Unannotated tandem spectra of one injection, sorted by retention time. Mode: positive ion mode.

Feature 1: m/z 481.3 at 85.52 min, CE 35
#peak_mz|Relative intensity
464.3|100.00
340.4|68.70
339.5|18.26
463.6|9.82
420.2|6.90
151.3|4.26
465.2|4.10
436.2|3.81
296.0|3.78
462.1|2.82

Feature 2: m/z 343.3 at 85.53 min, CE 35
#peak_mz|Relative intensity
325.3|100.00
324.6|15.69
221.1|11.01
245.2|9.21
263.2|5.94
301.2|5.18
307.3|5.09
177.2|4.85
287.3|4.50
163.0|4.12

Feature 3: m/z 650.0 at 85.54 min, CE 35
#peak_mz|Relative intensity
631.3|100.00
603.3|76.66
589.4|52.10
593.4|50.10
590.4|38.79
271.1|38.40
309.4|36.35
587.4|33.94
437.3|33.30
605.5|32.86

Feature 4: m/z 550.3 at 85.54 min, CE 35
#peak_mz|Relative intensity
532.8|100.00
531.5|49.32
490.5|42.97
460.2|36.06
491.6|35.79
392.0|33.15
514.1|30.93
336.2|30.10
534.2|28.59
492.4|28.56

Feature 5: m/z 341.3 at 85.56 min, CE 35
#peak_mz|Relative intensity
323.2|100.00
247.3|7.31
243.2|6.08
135.0|5.68
121.0|5.60
231.1|4.60
313.3|4.31
299.2|3.80
217.1|3.74
245.2|3.53

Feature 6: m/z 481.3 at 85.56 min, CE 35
#peak_mz|Relative intensity
464.2|100.00
340.3|60.99
339.3|8.95
420.2|4.17
459.4|3.23
307.4|2.87
357.4|2.56
280.1|2.38
422.1|2.33
310.4|2.33

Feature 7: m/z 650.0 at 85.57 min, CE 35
#peak_mz|Relative intensity
631.3|100.00
632.1|29.42
589.2|25.59
386.9|19.78
271.0|19.20
603.9|17.48
575.4|16.31
431.4|15.00
446.2|14.21
537.9|13.79

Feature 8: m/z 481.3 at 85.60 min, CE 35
#peak_mz|Relative intensity
464.2|100.00
340.1|82.81
420.3|5.52
419.4|4.06
310.5|2.84
436.4|2.58
147.0|2.34
280.3|2.17
465.4|2.10
225.4|2.07

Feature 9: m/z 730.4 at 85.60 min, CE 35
#peak_mz|Relative intensity
533.3|100.00
695.3|23.43
354.6|19.91
706.7|18.26
499.5|13.35
223.2|12.65
694.5|11.38
609.1|11.36
445.6|10.93
689.9|10.62

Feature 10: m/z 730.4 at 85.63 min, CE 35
#peak_mz|Relative intensity
533.3|100.00
694.5|47.58
684.4|28.76
695.1|24.15
489.3|20.10
699.5|19.78
501.1|19.41
229.2|17.36
568.7|17.29
444.6|16.86

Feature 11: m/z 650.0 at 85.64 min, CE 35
#peak_mz|Relative intensity
631.3|100.00
589.4|37.08
613.4|25.17
557.4|22.49
487.3|16.09
632.5|13.44
464.0|13.15
289.3|13.05
573.5|12.46
621.3|12.13

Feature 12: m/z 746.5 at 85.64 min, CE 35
#peak_mz|Relative intensity
728.5|100.00
642.5|81.93
517.5|67.29
702.5|65.19
590.6|54.64
443.1|47.92
516.2|45.73
613.9|44.56
700.1|43.68
630.1|43.26

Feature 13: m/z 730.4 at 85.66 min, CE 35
#peak_mz|Relative intensity
533.3|100.00
695.0|46.36
693.8|42.31
712.2|42.14
699.1|33.57
698.1|23.96
677.3|23.08
445.0|22.11
656.2|21.56
461.3|21.03

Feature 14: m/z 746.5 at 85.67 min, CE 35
#peak_mz|Relative intensity
517.5|100.00
728.3|66.80
443.6|46.68
507.7|29.93
499.4|29.22
600.5|26.25
376.1|24.76
501.4|23.96
729.2|21.55
571.7|21.25

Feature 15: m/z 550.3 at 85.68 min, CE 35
#peak_mz|Relative intensity
532.6|100.00
514.6|62.16
531.7|57.32
301.9|35.74
335.2|35.57
533.5|31.67
504.4|30.96
490.4|30.22
370.8|28.76
167.1|27.61

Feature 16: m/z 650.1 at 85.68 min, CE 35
#peak_mz|Relative intensity
631.4|100.00
632.3|41.46
589.2|37.18
561.6|26.37
591.4|26.10
391.0|21.37
433.4|20.39
613.6|19.91
309.3|16.55
270.8|16.49

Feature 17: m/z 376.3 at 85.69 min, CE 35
#peak_mz|Relative intensity
358.3|100.00
341.2|48.39
340.5|38.55
359.3|36.47
313.2|29.20
348.4|19.76
331.2|16.88
136.9|16.76
349.2|16.60
161.7|15.48

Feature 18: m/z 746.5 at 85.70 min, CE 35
#peak_mz|Relative intensity
728.1|100.00
517.4|96.53
238.2|36.45
623.0|33.40
541.5|29.15
729.5|28.12
322.3|27.54
542.4|27.29
433.0|26.22
679.6|25.49

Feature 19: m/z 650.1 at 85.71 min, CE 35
#peak_mz|Relative intensity
631.3|100.00
271.2|66.31
589.4|53.17
517.5|40.53
441.2|28.39
473.6|27.27
603.3|26.71
435.3|23.49
475.1|23.33
545.6|23.11

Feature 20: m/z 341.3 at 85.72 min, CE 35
#peak_mz|Relative intensity
325.3|100.00
324.4|27.10
221.2|18.97
314.3|12.45
307.3|8.25
245.1|7.89
263.1|5.94
315.3|5.26
287.2|5.14
163.2|4.82

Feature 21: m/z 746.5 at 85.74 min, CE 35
#peak_mz|Relative intensity
517.8|100.00
545.5|71.34
729.1|62.01
617.4|53.56
403.3|42.26
370.9|34.45
533.3|33.06
353.2|32.23
689.3|31.23
485.2|29.00

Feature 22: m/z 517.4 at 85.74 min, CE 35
#peak_mz|Relative intensity
499.4|100.00
425.3|10.51
407.4|9.97
443.1|8.72
389.3|4.66
481.5|3.98
445.4|3.46
447.4|3.42
227.2|3.07
255.2|2.82

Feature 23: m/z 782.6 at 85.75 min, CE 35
#peak_mz|Relative intensity
622.4|100.00
766.6|27.42
335.6|27.12
454.1|21.59
538.3|21.51
735.0|21.18
252.0|20.52
426.8|17.81
712.8|17.22
484.7|17.19

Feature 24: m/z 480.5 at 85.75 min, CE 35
#peak_mz|Relative intensity
462.2|100.00
339.4|56.45
463.2|46.85
271.3|9.96
251.2|9.53
422.4|8.08
424.3|7.60
343.3|6.77
437.7|6.40
340.2|6.38

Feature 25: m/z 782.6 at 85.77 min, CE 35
#peak_mz|Relative intensity
764.3|100.00
502.4|81.49
520.5|66.99
706.6|55.22
651.2|44.75
603.7|39.58
765.5|32.57
621.4|27.71
737.2|27.08
638.6|27.00

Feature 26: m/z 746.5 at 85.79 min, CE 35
#peak_mz|Relative intensity
535.2|100.00
459.1|47.92
729.5|45.29
585.5|43.29
608.5|39.72
305.3|39.26
561.4|36.40
431.1|36.08
317.5|34.40
381.4|32.52

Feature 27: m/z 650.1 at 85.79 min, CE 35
#peak_mz|Relative intensity
589.7|100.00
631.5|92.92
593.7|92.38
491.5|83.79
423.2|71.97
392.5|68.51
632.6|67.09
622.2|65.72
516.4|63.38
603.3|61.28

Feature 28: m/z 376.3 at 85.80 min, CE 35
#peak_mz|Relative intensity
358.3|100.00
359.1|45.70
351.9|35.82
313.3|19.47
287.2|19.02
340.9|16.88
302.3|16.48
340.2|15.99
368.0|15.38
330.1|14.16

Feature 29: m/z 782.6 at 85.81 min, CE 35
#peak_mz|Relative intensity
502.3|100.00
620.3|98.93
764.5|66.02
720.3|60.84
722.7|59.57
520.3|58.30
465.5|51.27
763.9|46.75
765.1|43.55
443.8|41.04

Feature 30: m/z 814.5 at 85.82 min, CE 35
#peak_mz|Relative intensity
796.6|100.00
726.6|96.39
652.4|70.07
599.4|66.02
551.2|61.33
494.6|47.00
795.6|37.70
566.1|37.65
651.4|35.84
714.4|35.82

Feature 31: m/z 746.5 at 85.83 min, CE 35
#peak_mz|Relative intensity
532.2|100.00
729.0|95.12
617.0|93.60
419.3|68.99
469.4|65.53
505.1|65.53
665.8|62.40
711.9|61.72
323.0|56.01
575.2|54.88

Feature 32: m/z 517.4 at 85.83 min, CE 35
#peak_mz|Relative intensity
499.4|100.00
407.4|15.53
425.4|12.51
443.4|11.48
481.4|8.38
389.3|5.32
227.2|5.05
273.3|4.75
473.3|4.29
255.2|4.25

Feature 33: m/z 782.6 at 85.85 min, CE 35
#peak_mz|Relative intensity
502.4|100.00
520.2|95.46
732.1|51.81
599.6|32.37
750.2|31.81
668.5|28.88
365.0|27.25
764.0|25.71
521.1|22.40
450.3|21.29

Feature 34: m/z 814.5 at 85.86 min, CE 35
#peak_mz|Relative intensity
652.3|100.00
796.3|95.95
797.8|95.46
542.4|93.75
497.1|77.20
572.7|75.78
703.3|71.53
453.2|65.48
743.1|63.62
291.3|63.04

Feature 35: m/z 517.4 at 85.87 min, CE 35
#peak_mz|Relative intensity
499.3|100.00
425.4|17.09
443.3|12.09
407.3|9.73
273.3|5.15
481.4|5.06
227.2|3.44
379.4|3.38
389.4|3.07
271.1|2.93

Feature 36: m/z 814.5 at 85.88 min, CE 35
#peak_mz|Relative intensity
486.7|100.00
652.1|83.69
583.3|68.55
395.3|64.70
463.3|58.11
707.6|55.52
725.6|53.37
600.0|47.56
270.9|44.75
797.8|44.75

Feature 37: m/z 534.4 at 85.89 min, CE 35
#peak_mz|Relative intensity
516.5|100.00
517.2|39.65
472.1|30.15
409.1|29.59
336.6|25.63
474.3|24.19
225.4|22.94
448.5|20.34
415.3|19.84
205.0|18.70

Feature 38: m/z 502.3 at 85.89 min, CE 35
#peak_mz|Relative intensity
484.4|100.00
485.1|25.29
456.1|13.65
263.2|13.12
447.5|12.89
353.1|12.26
335.3|11.65
261.2|11.43
406.6|11.16
283.2|10.58

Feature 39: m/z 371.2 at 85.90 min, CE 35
#peak_mz|Relative intensity
353.3|100.00
352.6|31.01
177.1|16.98
355.1|13.72
313.3|12.83
343.4|10.31
223.2|7.32
221.3|6.82
310.7|6.52
281.2|6.30

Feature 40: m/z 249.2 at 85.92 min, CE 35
#peak_mz|Relative intensity
123.0|100.00
105.1|47.17
173.0|13.09
114.9|3.79
231.1|2.27
116.9|1.60
175.0|1.01

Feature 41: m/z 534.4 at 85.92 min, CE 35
#peak_mz|Relative intensity
516.3|100.00
499.1|70.46
517.4|57.76
355.1|51.86
515.4|47.61
279.0|43.65
362.0|37.35
498.0|37.30
476.2|36.74
284.3|35.28

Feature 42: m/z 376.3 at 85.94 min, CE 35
#peak_mz|Relative intensity
358.4|100.00
359.2|92.43
313.2|55.08
367.5|50.78
291.8|49.68
345.0|47.88
341.5|43.60
340.7|43.14
135.2|40.50
307.3|32.81

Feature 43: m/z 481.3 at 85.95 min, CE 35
#peak_mz|Relative intensity
463.2|100.00
339.3|77.34
419.2|4.75
265.2|1.73
421.4|1.58
309.3|1.32
340.5|1.30
393.3|1.28
191.2|1.06

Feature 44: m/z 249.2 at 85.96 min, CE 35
#peak_mz|Relative intensity
123.0|100.00
105.0|48.00
173.0|7.54
114.8|2.56
231.1|1.39

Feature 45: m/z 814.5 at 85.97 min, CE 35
#peak_mz|Relative intensity
653.4|100.00
743.4|58.35
635.5|40.33
454.8|36.79
755.3|32.71
685.5|28.98
729.4|28.44
431.2|26.12
631.3|26.07
797.3|25.61

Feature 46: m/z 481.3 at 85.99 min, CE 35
#peak_mz|Relative intensity
463.2|100.00
339.4|67.63
419.2|7.12
309.5|2.85
421.2|1.79
349.1|1.68
423.2|1.58
367.2|1.10
407.7|1.09
217.2|1.04

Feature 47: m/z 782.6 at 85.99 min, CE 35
#peak_mz|Relative intensity
751.1|100.00
463.8|65.33
453.4|64.60
709.5|57.23
765.4|54.83
739.4|51.81
293.1|47.61
701.7|43.92
650.8|41.14
519.3|39.62

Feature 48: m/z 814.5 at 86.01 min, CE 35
#peak_mz|Relative intensity
755.3|100.00
501.2|77.98
505.2|72.27
797.4|68.46
335.2|61.62
640.8|61.62
765.1|59.13
442.6|52.25
516.3|44.63
419.4|43.53

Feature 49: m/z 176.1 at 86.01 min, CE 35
#peak_mz|Relative intensity
160.9|100.00
145.0|1.49

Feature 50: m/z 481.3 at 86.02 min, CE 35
#peak_mz|Relative intensity
463.1|100.00
339.3|72.17
419.1|7.14
393.3|3.37
421.4|2.26
340.3|1.95
309.3|1.82
365.3|1.77
423.3|1.73
263.1|1.55

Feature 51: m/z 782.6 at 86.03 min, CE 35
#peak_mz|Relative intensity
733.2|100.00
709.7|87.40
535.2|85.06
453.2|83.69
751.1|63.53
586.7|61.72
668.6|59.33
521.3|59.23
502.4|54.44
501.4|49.68

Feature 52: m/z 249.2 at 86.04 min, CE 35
#peak_mz|Relative intensity
123.0|100.00
104.9|45.00
173.0|3.16
115.0|1.37

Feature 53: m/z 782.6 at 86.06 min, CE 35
#peak_mz|Relative intensity
765.3|100.00
747.4|38.38
719.3|37.70
695.6|35.62
389.2|34.57
567.5|33.47
732.7|30.62
753.4|29.93
521.5|26.98
381.3|25.73

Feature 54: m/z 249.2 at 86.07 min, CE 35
#peak_mz|Relative intensity
123.0|100.00
124.0|93.12
105.0|43.82
106.1|43.41
204.1|1.52

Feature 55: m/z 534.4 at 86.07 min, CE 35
#peak_mz|Relative intensity
517.3|100.00
489.4|18.96
263.2|15.97
185.1|15.39
503.0|14.61
475.5|14.40
313.4|13.55
500.4|13.34
284.5|12.59
507.5|11.90

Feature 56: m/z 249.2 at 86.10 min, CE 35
#peak_mz|Relative intensity
123.0|100.00
124.0|88.82
106.0|43.58
104.9|40.62

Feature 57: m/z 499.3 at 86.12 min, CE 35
#peak_mz|Relative intensity
337.3|100.00
481.2|41.70
463.3|29.83
445.3|25.83
371.3|19.34
353.4|14.73
245.2|11.96
263.4|11.87
389.4|6.88
379.4|5.87

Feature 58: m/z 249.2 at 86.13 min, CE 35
#peak_mz|Relative intensity
123.0|100.00
124.1|79.88
104.9|43.65
106.0|43.19

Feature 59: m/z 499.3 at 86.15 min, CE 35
#peak_mz|Relative intensity
337.3|100.00
481.4|58.30
445.3|44.80
463.4|34.94
371.4|21.12
245.2|19.26
263.2|17.33
353.3|17.13
389.4|10.22
407.2|10.18

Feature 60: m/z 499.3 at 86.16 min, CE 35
#peak_mz|Relative intensity
337.3|100.00
481.4|44.04
445.4|36.77
371.3|25.66
463.4|23.41
353.3|17.58
263.2|16.82
245.2|13.18
335.2|11.19
427.4|9.51

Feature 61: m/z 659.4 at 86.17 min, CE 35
#peak_mz|Relative intensity
517.4|100.00
641.4|52.34
615.2|15.23
337.3|13.06
307.4|9.54
431.4|7.14
379.3|3.77
237.2|2.94
518.5|2.75
365.2|2.03

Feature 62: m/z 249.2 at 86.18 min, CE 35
#peak_mz|Relative intensity
122.9|100.00
105.0|43.55
173.0|1.41

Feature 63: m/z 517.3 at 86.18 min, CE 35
#peak_mz|Relative intensity
499.4|100.00
407.4|14.45
425.5|13.31
443.5|11.10
253.1|6.76
255.3|5.70
481.5|5.35
471.5|4.91
329.3|4.66
389.5|4.25

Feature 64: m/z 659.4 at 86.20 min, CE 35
#peak_mz|Relative intensity
517.4|100.00
641.4|64.84
615.2|17.25
337.4|14.94
307.5|9.25
431.4|8.83
237.2|2.09
561.5|1.96
379.5|1.84
627.1|1.63

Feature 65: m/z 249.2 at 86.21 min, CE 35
#peak_mz|Relative intensity
122.9|100.00
105.0|46.75
173.0|1.28

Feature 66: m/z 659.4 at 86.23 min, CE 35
#peak_mz|Relative intensity
517.4|100.00
641.4|55.62
615.3|15.67
337.3|15.49
307.4|7.89
431.4|4.81
499.4|2.67
335.2|2.16
627.0|1.73
319.5|1.52

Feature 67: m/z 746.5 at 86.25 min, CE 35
#peak_mz|Relative intensity
535.2|100.00
453.4|58.50
727.9|38.26
481.5|32.01
728.7|29.08
729.4|21.46
634.3|20.83
469.5|19.37
235.2|19.18
303.8|18.31

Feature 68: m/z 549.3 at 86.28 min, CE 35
#peak_mz|Relative intensity
249.2|100.00
531.4|46.73
301.1|21.51
489.5|14.23
389.1|13.82
485.2|13.22
512.6|12.98
530.4|12.12
513.8|10.04
463.2|9.92

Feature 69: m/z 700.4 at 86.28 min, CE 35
#peak_mz|Relative intensity
503.2|100.00
647.3|87.21
485.2|55.08
393.4|48.22
665.5|43.12
682.4|41.67
447.5|35.38
664.7|30.40
521.1|25.20
640.4|21.26

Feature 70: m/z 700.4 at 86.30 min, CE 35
#peak_mz|Relative intensity
485.4|100.00
503.2|84.42
555.6|27.29
247.4|26.78
399.4|23.77
520.7|17.91
647.2|17.77
236.1|16.30
641.9|15.76
632.1|15.73

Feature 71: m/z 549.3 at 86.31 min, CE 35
#peak_mz|Relative intensity
249.2|100.00
301.1|72.90
531.2|39.28
519.4|24.38
419.1|17.80
297.5|15.59
513.4|14.62
489.2|14.28
354.5|13.27
530.1|11.07

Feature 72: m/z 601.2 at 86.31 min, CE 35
#peak_mz|Relative intensity
555.4|100.00
233.1|93.51
583.4|88.53
565.3|65.53
527.5|65.28
415.3|60.74
508.4|60.64
270.3|59.77
301.2|57.67
571.7|49.37

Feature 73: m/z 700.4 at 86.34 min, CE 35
#peak_mz|Relative intensity
665.4|100.00
682.1|98.39
647.1|89.65
503.6|70.02
683.0|53.52
382.4|49.90
569.6|45.17
311.2|41.99
485.4|39.99
393.3|39.72

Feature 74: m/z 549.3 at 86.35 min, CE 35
#peak_mz|Relative intensity
249.2|100.00
530.9|49.39
301.1|35.06
531.7|19.92
475.1|18.74
503.5|14.65
461.5|14.31
377.1|13.62
517.2|12.66
393.3|12.32

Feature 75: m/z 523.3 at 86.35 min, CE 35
#peak_mz|Relative intensity
337.3|100.00
505.3|17.55
417.4|1.50
338.2|1.31
377.5|1.31
185.0|1.24
465.2|1.21
477.1|1.15

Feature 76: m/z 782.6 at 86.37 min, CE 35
#peak_mz|Relative intensity
502.4|100.00
293.1|83.59
610.9|56.59
403.2|45.90
647.8|39.72
465.2|34.89
575.2|33.89
729.3|31.32
352.3|31.01
509.1|30.93

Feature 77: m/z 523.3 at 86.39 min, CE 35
#peak_mz|Relative intensity
337.2|100.00
505.2|14.90
465.0|1.82
338.1|1.47
463.2|1.20
477.2|1.16
377.3|1.12
185.1|1.00

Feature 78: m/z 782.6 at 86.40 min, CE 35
#peak_mz|Relative intensity
502.4|100.00
520.5|27.78
533.4|22.36
764.9|20.84
631.7|20.13
619.5|14.32
598.3|12.74
681.7|12.66
482.4|12.52
582.2|12.08

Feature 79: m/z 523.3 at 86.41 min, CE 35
#peak_mz|Relative intensity
337.3|100.00
505.2|14.39
377.2|1.69
425.2|1.63
523.4|1.35
463.3|1.29
454.9|1.23
351.2|1.18
338.5|1.04

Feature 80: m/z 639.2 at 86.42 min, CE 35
#peak_mz|Relative intensity
621.5|100.00
579.4|28.93
620.5|26.46
561.3|17.79
451.4|16.80
564.9|15.28
351.2|13.15
603.2|12.65
464.4|12.37
379.4|12.10

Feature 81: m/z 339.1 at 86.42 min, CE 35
#peak_mz|Relative intensity
321.2|100.00
320.2|55.76
303.2|30.37
223.1|27.32
311.4|17.96
171.1|14.70
297.2|13.37
283.1|12.55
162.9|11.98
195.0|11.69

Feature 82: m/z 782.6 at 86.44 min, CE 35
#peak_mz|Relative intensity
764.1|100.00
589.5|87.55
652.3|83.69
520.4|81.88
502.3|65.23
765.2|62.21
715.5|52.25
392.2|49.27
464.0|47.53
726.3|43.14

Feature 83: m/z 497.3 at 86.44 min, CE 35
#peak_mz|Relative intensity
479.4|100.00
185.1|29.42
325.4|1.28
259.2|1.15

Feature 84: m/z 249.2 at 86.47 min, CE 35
#peak_mz|Relative intensity
123.0|100.00
104.9|47.71
173.0|1.87

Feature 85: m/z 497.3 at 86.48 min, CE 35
#peak_mz|Relative intensity
479.4|100.00
185.0|34.30

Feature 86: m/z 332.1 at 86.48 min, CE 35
#peak_mz|Relative intensity
301.1|100.00
313.4|5.79
314.3|4.31
315.1|2.84
287.9|1.23
272.1|1.10
286.1|1.10

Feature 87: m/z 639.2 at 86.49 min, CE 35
#peak_mz|Relative intensity
621.4|100.00
579.2|19.46
620.6|17.18
535.4|14.20
345.1|13.45
581.6|12.45
451.3|11.70
523.3|10.86
351.2|8.77
550.7|8.47

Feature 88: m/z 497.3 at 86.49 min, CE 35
#peak_mz|Relative intensity
480.3|100.00
185.0|25.81
186.0|6.75

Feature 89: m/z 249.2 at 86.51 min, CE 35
#peak_mz|Relative intensity
123.0|100.00
104.9|45.58
173.0|2.32

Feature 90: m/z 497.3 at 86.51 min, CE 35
#peak_mz|Relative intensity
479.3|100.00
185.0|32.23

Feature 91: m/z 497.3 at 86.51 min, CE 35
#peak_mz|Relative intensity
480.4|100.00
185.0|25.61
186.1|6.73

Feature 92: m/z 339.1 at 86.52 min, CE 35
#peak_mz|Relative intensity
321.3|100.00
320.2|70.56
303.2|31.03
297.2|13.88
311.3|11.28
157.0|10.29
267.1|10.07
281.2|8.26
295.6|7.53
279.2|6.88

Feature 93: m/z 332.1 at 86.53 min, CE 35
#peak_mz|Relative intensity
301.0|100.00
314.4|6.54
313.4|5.85
315.2|2.15

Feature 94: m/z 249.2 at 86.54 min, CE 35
#peak_mz|Relative intensity
122.9|100.00
105.0|44.92
173.1|2.38

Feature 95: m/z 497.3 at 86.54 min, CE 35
#peak_mz|Relative intensity
480.4|100.00
185.0|27.15
479.6|9.47
186.1|8.47

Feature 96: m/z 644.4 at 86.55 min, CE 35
#peak_mz|Relative intensity
447.4|100.00
591.4|36.23
465.3|12.15
215.2|11.77
626.6|11.60
307.3|10.35
429.3|8.92
608.4|8.22
625.8|6.88
609.4|6.63

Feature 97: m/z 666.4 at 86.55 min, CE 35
#peak_mz|Relative intensity
237.2|100.00
220.9|95.90
265.1|79.05
308.8|45.07
207.2|42.53
648.4|27.22
278.8|25.85
281.0|23.47
647.6|21.19
234.9|17.68

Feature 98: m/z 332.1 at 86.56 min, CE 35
#peak_mz|Relative intensity
301.1|100.00
313.3|5.96
314.3|5.46
315.1|3.31
297.0|2.58

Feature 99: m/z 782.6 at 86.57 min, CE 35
#peak_mz|Relative intensity
503.6|100.00
502.8|89.06
535.2|84.42
765.4|72.75
621.2|66.99
271.2|66.50
651.4|56.05
365.5|54.83
723.1|54.79
669.5|49.39

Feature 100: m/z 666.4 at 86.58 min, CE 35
#peak_mz|Relative intensity
265.0|100.00
237.0|73.54
220.9|52.98
207.0|38.09
308.9|33.33
281.1|26.12
249.1|22.20
648.4|18.80
367.1|17.91
235.0|15.36

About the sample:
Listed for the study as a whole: Petroselinum crispum, blank sample
Mass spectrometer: LTQ-FT (Thermo Fisher Scientific)
Sample: organism: Petroselinum crispum; cultivar: Paramount; tissue: shoot
Project: LC-MS analysis of parsley
Repository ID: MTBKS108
